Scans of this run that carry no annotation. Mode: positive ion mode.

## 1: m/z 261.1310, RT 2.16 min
(97.986,23%)
(116.959,30%)
(143.998,51%)
(162.007,22%)
(173.935,19%)
(178.993,31%)
(179.986,29%)
(186.923,29%)
(196.920,48%)
(203.035,19%)
(217.078,28%)
(219.064,20%)
(221.056,16%)
(223.948,34%)
(227.166,19%)
(233.187,22%)
(242.170,21%)
(261.127,100%)

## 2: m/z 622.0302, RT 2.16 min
(161.036,17%)
(245.985,14%)
(322.221,15%)
(365.151,13%)
(373.987,24%)
(419.971,13%)
(471.404,14%)
(472.946,17%)
(477.979,17%)
(499.164,15%)
(519.512,21%)
(520.019,15%)
(537.630,18%)
(555.380,21%)
(558.030,13%)
(561.407,19%)
(604.756,15%)
(622.032,100%)

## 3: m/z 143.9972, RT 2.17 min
(84.875,38%)
(84.960,100%)
(102.972,36%)
(115.040,31%)
(121.963,38%)
(122.023,40%)
(124.122,18%)
(125.986,62%)
(131.968,31%)
(136.892,17%)
(140.003,37%)
(144.001,91%)

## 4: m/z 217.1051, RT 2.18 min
(84.961,27%)
(87.045,24%)
(96.088,21%)
(98.980,22%)
(101.062,18%)
(113.957,15%)
(118.000,22%)
(129.987,19%)
(130.961,21%)
(132.907,11%)
(146.998,25%)
(160.986,18%)
(174.936,23%)
(194.969,21%)
(195.052,30%)
(197.012,28%)
(197.154,21%)
(217.105,100%)

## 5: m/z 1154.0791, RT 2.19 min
(207.060,21%)
(231.027,21%)
(231.091,21%)
(233.075,100%)
(492.462,26%)
(589.453,28%)
(614.767,17%)
(646.018,27%)
(655.889,21%)
(668.907,18%)
(677.201,36%)
(772.901,27%)
(783.255,21%)
(833.910,19%)
(835.191,29%)
(905.288,18%)
(977.295,18%)
(1089.858,23%)

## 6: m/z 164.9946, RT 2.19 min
(88.078,83%)
(97.032,75%)
(98.976,74%)
(105.037,96%)
(118.054,85%)
(119.954,64%)
(124.087,51%)
(124.961,72%)
(125.981,58%)
(126.001,100%)
(133.981,87%)
(140.981,61%)
(141.977,75%)
(143.997,74%)
(144.084,87%)
(146.993,43%)
(147.983,58%)
(149.056,80%)

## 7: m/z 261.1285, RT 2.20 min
(89.065,13%)
(128.989,10%)
(143.991,14%)
(144.993,17%)
(162.008,17%)
(163.005,21%)
(165.075,13%)
(192.928,14%)
(203.038,15%)
(208.910,19%)
(221.136,17%)
(222.000,8%)
(225.145,11%)
(226.921,7%)
(237.034,13%)
(238.951,15%)
(259.115,14%)
(261.129,100%)

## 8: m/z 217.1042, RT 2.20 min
(85.005,19%)
(105.036,25%)
(112.078,27%)
(128.987,29%)
(136.920,22%)
(147.000,19%)
(160.991,17%)
(163.112,17%)
(176.974,19%)
(176.998,17%)
(179.000,17%)
(181.987,18%)
(193.003,18%)
(194.938,36%)
(195.011,30%)
(200.192,17%)
(204.050,23%)
(217.105,100%)

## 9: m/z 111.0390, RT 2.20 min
(79.017,41%)
(87.005,100%)
(87.995,34%)
(88.024,100%)
(88.120,14%)
(88.977,18%)
(89.011,34%)
(97.031,72%)
(97.116,27%)
(99.013,73%)
(100.033,45%)
(106.037,60%)
(109.043,24%)
(111.041,11%)

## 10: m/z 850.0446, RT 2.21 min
(167.933,36%)
(230.961,33%)
(248.915,31%)
(249.041,42%)
(319.930,29%)
(391.934,31%)
(431.948,44%)
(471.956,42%)
(474.538,40%)
(528.226,50%)
(573.398,33%)
(594.028,35%)
(668.834,39%)
(693.387,30%)
(707.065,44%)
(807.996,93%)
(834.036,30%)
(850.050,100%)

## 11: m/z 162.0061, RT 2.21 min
(84.941,67%)
(84.960,59%)
(98.965,32%)
(105.034,32%)
(113.006,43%)
(119.980,28%)
(121.972,44%)
(137.988,42%)
(138.983,100%)
(139.981,43%)
(140.984,17%)
(143.993,41%)
(150.983,32%)
(151.095,11%)
(151.812,4%)
(162.003,42%)

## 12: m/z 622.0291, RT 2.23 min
(186.958,56%)
(241.941,58%)
(252.093,81%)
(281.758,59%)
(331.955,49%)
(337.100,59%)
(346.887,75%)
(365.869,50%)
(434.108,50%)
(469.050,50%)
(474.872,54%)
(479.837,50%)
(485.524,52%)
(539.822,63%)
(540.013,51%)
(546.908,54%)
(613.043,66%)
(622.027,100%)

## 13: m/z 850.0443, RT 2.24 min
(163.071,36%)
(185.948,35%)
(279.074,31%)
(351.960,36%)
(430.924,31%)
(440.068,32%)
(461.002,47%)
(500.013,37%)
(543.975,38%)
(604.752,31%)
(635.971,34%)
(679.256,32%)
(698.464,34%)
(807.997,82%)
(808.987,45%)
(809.022,33%)
(834.697,40%)
(850.046,100%)

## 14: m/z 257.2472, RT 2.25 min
(85.099,43%)
(114.034,63%)
(133.083,100%)
(137.964,45%)
(153.128,42%)
(163.115,46%)
(171.034,52%)
(176.937,39%)
(193.965,31%)
(201.074,50%)
(217.072,40%)
(217.960,41%)
(222.012,55%)
(224.239,44%)
(232.929,36%)
(235.067,36%)
(241.157,56%)
(257.244,71%)

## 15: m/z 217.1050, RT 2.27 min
(92.861,14%)
(105.035,17%)
(106.037,12%)
(130.965,10%)
(141.047,9%)
(141.090,11%)
(143.995,11%)
(155.995,10%)
(159.971,13%)
(175.957,13%)
(179.000,10%)
(193.097,2%)
(195.939,11%)
(196.945,11%)
(204.056,14%)
(207.066,14%)
(210.087,6%)
(217.105,100%)

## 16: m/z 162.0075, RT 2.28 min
(98.988,35%)
(105.034,75%)
(119.002,41%)
(120.981,23%)
(121.976,47%)
(122.011,48%)
(131.031,47%)
(137.990,51%)
(138.984,60%)
(139.984,40%)
(143.996,51%)
(145.016,39%)
(158.013,39%)
(162.006,100%)

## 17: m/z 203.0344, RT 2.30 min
(88.077,28%)
(96.088,29%)
(97.992,48%)
(101.060,28%)
(101.950,27%)
(125.050,29%)
(130.087,44%)
(133.977,37%)
(143.999,100%)
(144.098,28%)
(161.029,40%)
(162.004,24%)
(176.013,38%)
(179.000,36%)
(180.023,31%)
(181.041,37%)
(189.999,26%)
(198.133,39%)

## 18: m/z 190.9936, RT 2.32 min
(87.043,19%)
(88.085,17%)
(98.951,22%)
(105.963,29%)
(125.984,31%)
(126.951,16%)
(128.984,16%)
(130.087,19%)
(132.094,17%)
(138.980,16%)
(144.999,17%)
(149.965,51%)
(161.064,18%)
(163.941,17%)
(166.979,22%)
(167.978,100%)
(169.983,24%)
(185.033,19%)

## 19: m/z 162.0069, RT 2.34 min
(102.966,38%)
(105.036,56%)
(114.966,62%)
(121.974,55%)
(125.985,43%)
(126.046,48%)
(137.055,63%)
(138.987,44%)
(139.981,100%)
(140.032,43%)
(143.997,55%)
(144.997,40%)
(151.049,47%)
(151.066,52%)
(162.003,99%)

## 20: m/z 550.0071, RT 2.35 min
(158.994,38%)
(165.943,41%)
(194.919,43%)
(225.901,38%)
(376.746,34%)
(391.938,36%)
(416.060,57%)
(439.364,42%)
(451.490,36%)
(484.106,35%)
(491.064,41%)
(519.014,41%)
(520.015,79%)
(526.995,100%)
(527.975,43%)
(528.501,53%)
(530.976,45%)
(531.499,38%)

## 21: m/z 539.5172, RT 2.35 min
(222.961,57%)
(229.923,51%)
(258.885,66%)
(275.067,53%)
(320.934,61%)
(321.893,50%)
(391.867,52%)
(395.485,69%)
(495.259,51%)
(497.252,58%)
(498.496,97%)
(498.983,62%)
(499.942,53%)
(507.496,100%)
(509.997,84%)
(515.225,53%)
(519.005,59%)
(520.031,57%)

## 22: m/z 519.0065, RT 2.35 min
(210.978,48%)
(233.078,47%)
(250.914,52%)
(341.120,57%)
(371.079,55%)
(390.436,47%)
(418.131,51%)
(438.955,48%)
(442.478,46%)
(464.030,61%)
(466.990,50%)
(484.215,49%)
(498.503,100%)
(498.609,51%)
(499.085,47%)
(507.490,58%)
(508.003,49%)
(519.011,68%)

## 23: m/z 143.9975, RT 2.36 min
(84.959,100%)
(88.992,47%)
(97.990,56%)
(99.042,53%)
(101.956,62%)
(102.042,59%)
(102.970,38%)
(113.036,50%)
(120.979,54%)
(122.018,45%)
(125.988,39%)
(126.989,46%)
(127.039,41%)
(130.089,42%)
(131.966,42%)
(132.975,31%)
(133.979,50%)
(143.995,67%)

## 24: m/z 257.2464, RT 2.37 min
(89.056,41%)
(105.031,37%)
(125.132,38%)
(136.920,41%)
(145.129,40%)
(177.112,35%)
(197.157,29%)
(207.092,43%)
(215.026,46%)
(217.028,38%)
(226.113,41%)
(230.073,35%)
(231.136,32%)
(235.049,32%)
(235.094,29%)
(236.031,32%)
(239.151,88%)
(257.248,100%)

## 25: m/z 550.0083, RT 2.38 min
(115.958,46%)
(207.058,46%)
(293.056,35%)
(315.967,41%)
(338.100,41%)
(342.885,41%)
(405.908,46%)
(410.245,46%)
(415.910,51%)
(440.143,52%)
(456.956,51%)
(467.157,81%)
(477.810,46%)
(510.151,35%)
(510.511,37%)
(519.012,73%)
(526.990,100%)
(538.484,53%)

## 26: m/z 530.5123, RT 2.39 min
(144.100,53%)
(161.830,52%)
(211.985,78%)
(313.199,53%)
(319.149,46%)
(338.141,56%)
(344.902,53%)
(403.891,56%)
(411.954,45%)
(423.400,52%)
(441.049,53%)
(475.145,44%)
(481.917,55%)
(490.813,55%)
(507.497,62%)
(510.021,100%)
(510.574,57%)
(516.996,66%)

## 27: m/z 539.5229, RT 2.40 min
(248.912,25%)
(338.105,24%)
(349.079,27%)
(357.998,22%)
(383.272,24%)
(433.942,25%)
(451.482,23%)
(471.754,28%)
(474.937,23%)
(475.290,24%)
(498.499,100%)
(499.002,26%)
(507.499,81%)
(510.497,24%)
(518.507,25%)
(519.000,24%)
(526.998,23%)
(530.999,22%)

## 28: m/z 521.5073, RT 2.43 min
(98.061,42%)
(247.936,44%)
(267.054,50%)
(288.948,58%)
(292.923,46%)
(309.078,48%)
(332.211,39%)
(431.931,38%)
(443.934,48%)
(444.123,38%)
(469.795,38%)
(483.209,38%)
(494.263,40%)
(498.488,100%)
(499.011,41%)
(507.495,71%)
(510.030,48%)
(516.494,41%)

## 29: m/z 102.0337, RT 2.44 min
(79.019,49%)
(88.023,100%)
(88.058,5%)
(88.085,5%)
(90.017,19%)
(97.027,17%)

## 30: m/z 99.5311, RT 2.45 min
(79.021,34%)
(80.993,18%)
(88.024,59%)
(96.014,23%)
(97.028,100%)
(97.050,5%)
(98.018,24%)

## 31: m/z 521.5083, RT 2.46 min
(98.978,24%)
(152.054,24%)
(190.901,25%)
(228.902,24%)
(239.142,25%)
(247.008,24%)
(251.024,30%)
(337.109,25%)
(341.950,31%)
(361.940,26%)
(431.944,35%)
(438.393,29%)
(489.481,26%)
(498.488,100%)
(498.982,27%)
(507.499,30%)
(509.500,30%)
(510.991,29%)

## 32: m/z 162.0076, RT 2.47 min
(80.000,24%)
(84.963,27%)
(86.002,52%)
(97.098,41%)
(105.030,30%)
(120.975,50%)
(121.974,47%)
(122.062,47%)
(125.965,49%)
(128.982,40%)
(133.065,44%)
(139.017,51%)
(139.981,35%)
(139.999,39%)
(140.032,40%)
(143.997,100%)
(159.968,23%)
(160.069,39%)

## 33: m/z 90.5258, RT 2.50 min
(79.019,100%)
(80.016,22%)
(88.023,75%)

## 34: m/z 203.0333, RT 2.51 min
(84.961,36%)
(98.975,37%)
(121.972,36%)
(130.081,28%)
(143.997,100%)
(145.930,35%)
(156.176,41%)
(157.993,35%)
(162.009,89%)
(162.050,41%)
(163.003,26%)
(163.023,33%)
(167.107,32%)
(168.093,23%)
(179.001,21%)
(180.018,36%)
(181.014,42%)
(186.988,28%)

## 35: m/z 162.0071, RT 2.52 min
(84.959,29%)
(95.062,46%)
(105.032,22%)
(121.970,65%)
(125.101,24%)
(125.988,42%)
(138.984,53%)
(139.982,100%)
(143.998,43%)
(144.031,46%)
(144.968,10%)
(150.068,46%)
(162.008,44%)

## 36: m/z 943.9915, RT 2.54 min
(181.079,20%)
(321.226,16%)
(384.940,14%)
(410.269,14%)
(422.815,15%)
(507.487,16%)
(530.559,18%)
(571.529,22%)
(580.318,17%)
(638.069,20%)
(722.394,14%)
(764.566,15%)
(781.998,28%)
(872.779,16%)
(879.529,16%)
(896.438,16%)
(942.323,21%)
(943.993,100%)

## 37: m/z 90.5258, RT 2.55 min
(79.018,91%)
(87.002,22%)
(88.024,100%)
(88.047,6%)
(88.919,8%)
(89.024,28%)

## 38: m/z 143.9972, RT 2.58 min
(84.960,100%)
(97.102,24%)
(97.988,24%)
(98.986,22%)
(100.988,28%)
(102.070,24%)
(102.975,39%)
(104.012,25%)
(109.064,37%)
(112.019,22%)
(120.019,25%)
(120.981,39%)
(121.968,37%)
(122.019,36%)
(125.096,20%)
(125.985,30%)
(131.962,33%)
(140.984,29%)

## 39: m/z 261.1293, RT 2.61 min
(144.002,34%)
(158.010,20%)
(162.002,15%)
(173.136,24%)
(180.023,18%)
(182.019,21%)
(186.985,15%)
(190.045,17%)
(200.941,20%)
(202.047,17%)
(203.029,18%)
(204.019,24%)
(219.969,24%)
(221.068,15%)
(232.077,27%)
(238.054,18%)
(242.207,17%)
(261.131,100%)

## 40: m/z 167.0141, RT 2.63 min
(84.957,99%)
(102.966,57%)
(105.032,46%)
(116.000,53%)
(116.969,63%)
(124.084,54%)
(125.985,100%)
(128.017,48%)
(131.072,64%)
(139.985,56%)
(143.998,46%)
(144.961,45%)
(144.982,65%)
(146.023,71%)
(149.978,94%)
(159.976,44%)
(162.006,44%)
(163.023,44%)

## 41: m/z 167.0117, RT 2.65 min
(84.960,37%)
(98.955,16%)
(100.962,21%)
(102.972,22%)
(105.032,22%)
(124.084,16%)
(125.081,10%)
(125.986,100%)
(130.968,12%)
(131.927,17%)
(143.997,29%)
(144.963,31%)
(149.968,13%)
(151.027,19%)
(153.997,21%)
(156.970,19%)
(157.067,23%)
(163.028,20%)

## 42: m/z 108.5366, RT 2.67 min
(81.939,28%)
(86.007,100%)
(87.004,90%)
(88.021,95%)
(96.006,75%)
(97.026,90%)
(106.033,98%)

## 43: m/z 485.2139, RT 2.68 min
(106.035,39%)
(171.058,38%)
(172.096,87%)
(187.007,41%)
(233.081,62%)
(252.131,40%)
(254.098,100%)
(254.145,70%)
(255.100,81%)
(256.103,37%)
(325.057,47%)
(335.066,40%)
(339.213,38%)
(367.045,37%)
(368.975,50%)
(398.372,33%)
(424.219,34%)
(443.160,43%)

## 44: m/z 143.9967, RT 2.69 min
(84.961,100%)
(99.916,35%)
(102.012,37%)
(104.008,25%)
(108.954,28%)
(112.015,38%)
(116.008,33%)
(120.023,36%)
(121.967,32%)
(122.022,20%)
(125.983,23%)
(131.966,26%)
(143.996,94%)

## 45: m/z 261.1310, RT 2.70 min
(97.996,20%)
(127.007,18%)
(142.919,15%)
(143.994,17%)
(147.973,23%)
(160.988,18%)
(162.005,23%)
(201.949,13%)
(203.034,19%)
(218.942,16%)
(219.931,12%)
(221.017,20%)
(222.940,22%)
(226.870,15%)
(229.965,23%)
(238.042,15%)
(242.152,13%)
(261.132,100%)

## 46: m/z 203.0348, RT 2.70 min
(84.960,46%)
(119.965,47%)
(121.976,32%)
(125.001,33%)
(130.086,53%)
(144.000,58%)
(146.950,42%)
(146.996,33%)
(159.064,33%)
(161.084,39%)
(162.008,100%)
(162.932,46%)
(171.117,57%)
(179.033,57%)
(181.015,68%)
(190.010,47%)
(197.007,33%)
(200.094,55%)

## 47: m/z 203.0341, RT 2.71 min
(106.074,21%)
(116.974,19%)
(143.033,9%)
(143.997,100%)
(144.103,21%)
(144.997,30%)
(151.151,37%)
(159.971,30%)
(160.971,26%)
(161.971,25%)
(162.005,21%)
(173.018,30%)
(180.018,33%)
(180.050,35%)
(203.032,21%)

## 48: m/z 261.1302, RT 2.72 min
(87.046,17%)
(97.988,18%)
(123.083,15%)
(143.995,17%)
(145.009,15%)
(149.093,19%)
(162.004,16%)
(187.053,19%)
(201.082,21%)
(203.032,18%)
(218.933,13%)
(221.044,26%)
(226.083,23%)
(227.157,19%)
(232.050,20%)
(240.028,16%)
(258.277,13%)
(261.129,100%)

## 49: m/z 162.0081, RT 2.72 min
(84.959,35%)
(114.042,41%)
(121.970,24%)
(125.985,29%)
(138.994,27%)
(139.981,100%)
(143.071,41%)
(143.994,74%)
(144.088,19%)
(144.958,29%)
(144.985,31%)
(147.036,27%)
(149.983,33%)
(152.037,33%)
(162.006,30%)

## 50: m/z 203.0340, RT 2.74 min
(84.959,36%)
(101.060,55%)
(101.948,46%)
(130.084,39%)
(131.011,22%)
(140.970,64%)
(141.026,29%)
(143.996,100%)
(144.102,38%)
(159.007,57%)
(162.008,51%)
(163.941,61%)
(179.152,14%)
(180.026,20%)
(181.065,44%)
(181.097,68%)
(184.025,33%)
(203.032,36%)

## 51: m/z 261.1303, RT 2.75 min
(119.049,11%)
(125.092,14%)
(130.888,12%)
(144.000,21%)
(162.010,16%)
(175.038,15%)
(197.006,16%)
(203.043,28%)
(208.138,11%)
(209.151,13%)
(221.047,15%)
(227.139,18%)
(238.036,17%)
(238.945,17%)
(242.062,17%)
(242.892,16%)
(253.146,13%)
(261.131,100%)

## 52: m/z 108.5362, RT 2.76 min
(80.947,21%)
(84.957,28%)
(86.009,42%)
(88.025,68%)
(89.011,48%)
(96.015,46%)
(97.027,52%)
(98.020,24%)
(100.022,33%)
(106.033,100%)

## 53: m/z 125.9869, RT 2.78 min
(84.049,28%)
(84.961,100%)
(97.102,40%)
(106.993,27%)
(110.997,44%)
(111.037,45%)
(111.990,9%)
(113.036,34%)
(115.044,17%)
(121.851,16%)

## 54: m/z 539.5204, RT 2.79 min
(238.956,37%)
(257.942,36%)
(395.484,73%)
(430.519,41%)
(431.952,35%)
(451.950,38%)
(452.927,47%)
(453.020,40%)
(454.918,35%)
(467.935,34%)
(488.231,35%)
(489.501,49%)
(498.494,92%)
(498.990,43%)
(499.133,36%)
(500.992,37%)
(507.499,100%)
(507.998,35%)

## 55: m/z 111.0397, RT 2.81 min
(79.021,100%)
(82.013,22%)
(87.005,57%)
(88.022,78%)
(88.881,9%)
(95.033,49%)
(97.031,43%)
(97.089,46%)
(98.029,42%)
(98.986,24%)
(99.014,41%)
(99.998,21%)
(100.030,50%)
(105.014,48%)
(109.031,40%)

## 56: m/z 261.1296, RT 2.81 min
(84.959,19%)
(105.032,18%)
(147.118,14%)
(156.037,12%)
(162.017,27%)
(197.009,14%)
(201.003,19%)
(203.038,15%)
(206.035,27%)
(215.061,19%)
(216.062,17%)
(219.996,4%)
(246.006,10%)
(259.111,13%)
(261.128,100%)

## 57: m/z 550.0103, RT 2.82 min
(87.048,60%)
(115.963,71%)
(133.970,68%)
(229.067,61%)
(249.003,61%)
(337.104,100%)
(338.093,64%)
(351.099,60%)
(395.488,61%)
(442.348,58%)
(507.492,76%)
(519.506,71%)
(526.514,77%)
(527.511,71%)
(528.026,73%)
(537.985,61%)
(540.497,66%)
(540.534,58%)

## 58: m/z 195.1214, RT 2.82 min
(97.992,30%)
(107.088,39%)
(109.960,45%)
(128.955,48%)
(129.955,4%)
(133.088,52%)
(136.054,36%)
(136.074,42%)
(138.058,41%)
(138.100,7%)
(140.953,52%)
(144.961,30%)
(152.069,33%)
(152.962,43%)
(154.966,31%)
(166.986,33%)
(186.008,34%)
(195.123,100%)

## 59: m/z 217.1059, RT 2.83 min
(105.033,20%)
(127.088,12%)
(131.973,18%)
(148.976,15%)
(151.974,14%)
(155.065,14%)
(155.147,19%)
(160.992,25%)
(176.977,17%)
(177.003,19%)
(179.000,13%)
(179.999,14%)
(193.000,13%)
(194.947,13%)
(198.074,22%)
(198.841,18%)
(201.102,18%)
(217.105,100%)

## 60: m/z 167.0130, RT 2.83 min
(84.959,74%)
(85.968,53%)
(105.036,59%)
(106.039,52%)
(125.085,57%)
(125.954,55%)
(125.991,100%)
(126.950,50%)
(139.055,68%)
(142.981,55%)
(143.040,76%)
(143.996,87%)
(144.969,82%)
(144.999,60%)
(148.017,62%)
(151.095,52%)
(152.965,55%)
(162.015,68%)

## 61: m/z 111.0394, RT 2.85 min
(79.017,42%)
(80.974,39%)
(87.002,40%)
(88.023,100%)
(88.066,5%)
(96.013,26%)
(97.032,31%)
(97.057,12%)
(99.011,30%)
(100.942,28%)
(102.030,35%)
(105.003,26%)
(106.035,39%)
(109.012,27%)

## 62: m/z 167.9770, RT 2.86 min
(84.958,100%)
(89.058,36%)
(105.978,40%)
(116.965,42%)
(125.985,69%)
(126.958,51%)
(126.974,38%)
(143.999,69%)
(144.958,66%)
(146.981,40%)
(147.029,52%)
(150.963,40%)
(151.075,45%)
(156.030,45%)
(157.080,56%)
(157.983,34%)
(159.042,35%)
(167.977,86%)

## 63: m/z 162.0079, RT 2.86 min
(84.959,41%)
(97.990,6%)
(101.956,29%)
(102.968,26%)
(105.037,44%)
(109.020,30%)
(137.993,57%)
(139.982,70%)
(140.057,29%)
(142.088,15%)
(142.962,25%)
(143.996,100%)
(148.986,28%)
(149.064,46%)
(155.975,30%)

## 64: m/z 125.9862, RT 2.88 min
(84.959,100%)
(102.986,39%)
(107.923,40%)
(109.030,43%)
(115.029,64%)
(117.038,55%)
(125.990,59%)

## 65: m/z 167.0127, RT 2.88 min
(80.949,26%)
(84.960,100%)
(100.988,25%)
(105.035,27%)
(105.122,26%)
(117.019,31%)
(120.977,33%)
(124.087,30%)
(125.984,66%)
(126.978,23%)
(138.987,24%)
(139.982,31%)
(142.174,42%)
(143.994,57%)
(144.962,34%)
(149.027,24%)
(162.008,34%)
(163.991,24%)

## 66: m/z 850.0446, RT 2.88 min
(196.945,49%)
(245.935,39%)
(289.043,39%)
(300.932,41%)
(307.981,40%)
(319.941,47%)
(439.763,46%)
(532.933,44%)
(551.283,39%)
(562.312,65%)
(634.332,56%)
(676.771,41%)
(686.394,56%)
(695.010,48%)
(718.397,47%)
(738.320,43%)
(808.003,100%)
(808.996,74%)

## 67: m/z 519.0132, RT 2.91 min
(105.036,47%)
(150.963,38%)
(161.023,58%)
(210.918,41%)
(221.097,41%)
(228.911,38%)
(239.114,47%)
(400.732,36%)
(416.693,36%)
(416.981,59%)
(439.338,44%)
(453.943,36%)
(493.910,44%)
(498.493,100%)
(504.968,41%)
(507.501,45%)
(507.515,67%)
(509.096,47%)

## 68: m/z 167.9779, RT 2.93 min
(84.960,59%)
(98.959,33%)
(105.961,23%)
(109.035,24%)
(109.101,31%)
(116.032,28%)
(121.974,30%)
(125.986,31%)
(139.985,24%)
(140.981,26%)
(143.996,52%)
(144.960,38%)
(149.971,27%)
(152.106,35%)
(154.066,29%)
(155.043,33%)
(156.072,26%)
(167.976,100%)

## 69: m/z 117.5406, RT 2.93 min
(82.013,100%)
(83.401,9%)
(102.992,100%)

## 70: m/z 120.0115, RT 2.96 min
(96.995,77%)
(97.026,30%)
(106.032,34%)
(112.983,28%)
(116.002,34%)
(116.963,36%)
(120.011,100%)

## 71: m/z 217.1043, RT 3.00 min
(88.956,26%)
(98.061,20%)
(101.060,23%)
(105.030,19%)
(113.966,36%)
(125.987,19%)
(150.012,25%)
(151.937,35%)
(177.019,20%)
(177.979,43%)
(184.120,25%)
(193.003,24%)
(195.008,23%)
(195.055,26%)
(196.062,22%)
(204.053,27%)
(213.002,23%)
(217.104,100%)

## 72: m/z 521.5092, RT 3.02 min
(186.993,65%)
(238.939,74%)
(250.901,55%)
(330.984,56%)
(352.001,56%)
(385.338,59%)
(404.495,69%)
(431.993,59%)
(442.515,55%)
(453.676,59%)
(460.499,62%)
(470.506,54%)
(498.494,81%)
(498.522,68%)
(499.475,54%)
(506.936,57%)
(507.507,100%)
(516.509,55%)

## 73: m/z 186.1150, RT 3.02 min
(84.960,100%)
(97.970,55%)
(101.059,57%)
(112.013,51%)
(132.968,36%)
(142.969,71%)
(143.998,96%)
(145.104,60%)
(146.026,56%)
(146.175,38%)
(153.051,39%)
(163.116,55%)
(163.938,47%)
(167.102,39%)
(169.087,37%)
(169.120,59%)
(181.126,91%)
(182.126,43%)

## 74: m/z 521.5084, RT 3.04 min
(95.006,20%)
(172.096,20%)
(241.005,22%)
(247.931,22%)
(321.943,28%)
(383.038,28%)
(391.080,22%)
(411.938,21%)
(442.490,23%)
(451.498,27%)
(454.939,22%)
(458.828,27%)
(489.501,20%)
(493.185,27%)
(497.127,23%)
(498.492,100%)
(507.503,67%)
(510.057,26%)

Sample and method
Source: Homo sapiens
Mass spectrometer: maXis (Bruker Daltonics maXis series)
Preparation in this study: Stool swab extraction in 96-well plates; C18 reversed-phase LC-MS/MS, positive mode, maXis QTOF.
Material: human stool
Title: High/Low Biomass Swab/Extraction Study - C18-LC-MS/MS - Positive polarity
